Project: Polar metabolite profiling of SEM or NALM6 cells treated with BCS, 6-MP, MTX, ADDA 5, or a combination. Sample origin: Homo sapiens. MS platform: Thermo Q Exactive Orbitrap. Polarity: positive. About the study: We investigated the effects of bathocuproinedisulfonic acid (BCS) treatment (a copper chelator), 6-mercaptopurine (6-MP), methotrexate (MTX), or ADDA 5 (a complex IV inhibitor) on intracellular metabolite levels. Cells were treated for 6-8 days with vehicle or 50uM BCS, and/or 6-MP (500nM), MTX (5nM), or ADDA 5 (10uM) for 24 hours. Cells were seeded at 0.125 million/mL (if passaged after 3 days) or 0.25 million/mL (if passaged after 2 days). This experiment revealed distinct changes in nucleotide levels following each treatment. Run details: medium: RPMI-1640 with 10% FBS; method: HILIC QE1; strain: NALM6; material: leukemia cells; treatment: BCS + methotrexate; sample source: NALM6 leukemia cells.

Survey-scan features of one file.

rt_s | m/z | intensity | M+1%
918 | 267.083 | 4.4e4 | -
918 | 166.086 | 3.6e4 | -
920 | 448.362 | 3.2e4 | -
920 | 73.076 | 3.0e4 | -
922 | 124.082 | 2.4e5 | -
922 | 124.050 | 6.4e4 | -
923 | 122.060 | 3.5e4 | -
923 | 172.169 | 3.4e4 | -
925 | 191.045 | 3.0e4 | -
928 | 302.246 | 3.6e4 | -
928 | 442.036 | 3.0e4 | -
930 | 164.082 | 4.1e4 | -
930 | 140.107 | 2.8e4 | -
932 | 196.133 | 3.5e4 | -
932 | 180.109 | 2.9e4 | -
932 | 308.167 | 2.8e4 | -
933 | 260.185 | 3.1e4 | -
935 | 259.088 | 2.8e4 | -
936 | 749.992 | 5.9e4 | -
936 | 219.174 | 3.7e4 | -
938 | 189.087 | 3.9e4 | -
940 | 421.334 | 2.9e4 | -
940 | 164.045 | 2.9e4 | -
943 | 457.303 | 3.3e4 | -
945 | 124.082 | 2.0e5 | -
945 | 207.097 | 5.7e4 | -
945 | 183.040 | 3.4e4 | -
945 | 143.118 | 3.1e4 | -
945 | 167.092 | 2.7e4 | -
946 | 136.061 | 9.3e5 | -
946 | 158.081 | 3.6e4 | -
948 | 803.953 | 6.8e4 | 43
950 | 798.997 | 2.8e5 | 34
950 | 302.246 | 4.5e4 | -
950 | 153.090 | 3.5e4 | -
950 | 144.102 | 3.5e4 | -
950 | 197.001 | 3.3e4 | -
950 | 533.292 | 2.9e4 | -
950 | 150.091 | 2.9e4 | -
951 | 97.076 | 3.1e4 | -
955 | 125.084 | 4.7e5 | -
955 | 85.039 | 2.2e5 | -
955 | 186.039 | 2.9e4 | -
958 | 149.059 | 3.0e4 | -
963 | 198.055 | 3.0e4 | -
964 | 136.062 | 8.8e5 | -
964 | 198.112 | 3.5e4 | -
964 | 132.065 | 3.3e4 | -
964 | 298.127 | 3.0e4 | -
964 | 112.058 | 3.0e4 | -
964 | 117.066 | 2.9e4 | -
964 | 208.060 | 2.9e4 | -
964 | 174.112 | 2.8e4 | -
966 | 98.096 | 2.9e4 | -
968 | 191.045 | 3.4e4 | -
974 | 100.063 | 3.4e5 | -
974 | 171.040 | 3.2e4 | -
974 | 193.122 | 2.7e4 | -
976 | 99.074 | 4.4e4 | -
976 | 97.076 | 3.3e4 | -
976 | 177.127 | 2.7e4 | -
984 | 121.028 | 3.6e4 | -
984 | 533.292 | 3.5e4 | -
984 | 168.946 | 3.5e4 | -
984 | 237.108 | 3.1e4 | -
984 | 186.112 | 2.9e4 | -
986 | 175.180 | 2.8e4 | -
987 | 206.055 | 3.5e4 | -
987 | 225.196 | 3.3e4 | -
987 | 153.091 | 3.2e4 | -
987 | 150.066 | 3.0e4 | -
989 | 140.107 | 4.0e4 | -
989 | 271.095 | 3.3e4 | -
991 | 100.063 | 1.8e5 | -
992 | 155.118 | 3.7e4 | -
992 | 167.034 | 3.1e4 | -
994 | 421.000 | 1.2e5 | -
994 | 300.216 | 3.9e4 | -
994 | 141.051 | 3.1e4 | -
996 | 376.005 | 3.7e4 | -
996 | 98.096 | 3.0e4 | -
997 | 119.081 | 7.9e4 | -
997 | 425.955 | 5.4e4 | -
997 | 162.087 | 4.6e4 | -
997 | 160.133 | 3.4e4 | -
997 | 447.937 | 3.1e4 | -
999 | 184.108 | 3.7e4 | -
999 | 144.076 | 3.5e4 | -
999 | 230.175 | 3.4e4 | -
999 | 368.166 | 3.3e4 | -
999 | 336.325 | 3.3e4 | -
999 | 118.081 | 3.1e4 | -
999 | 254.175 | 3.0e4 | -
1001 | 419.112 | 3.7e4 | -
1001 | 261.130 | 3.4e4 | -
1001 | 204.065 | 3.0e4 | -
1002 | 421.334 | 3.9e4 | -
1002 | 710.220 | 3.8e4 | -
1002 | 127.086 | 3.8e4 | -
1002 | 271.095 | 3.6e4 | -
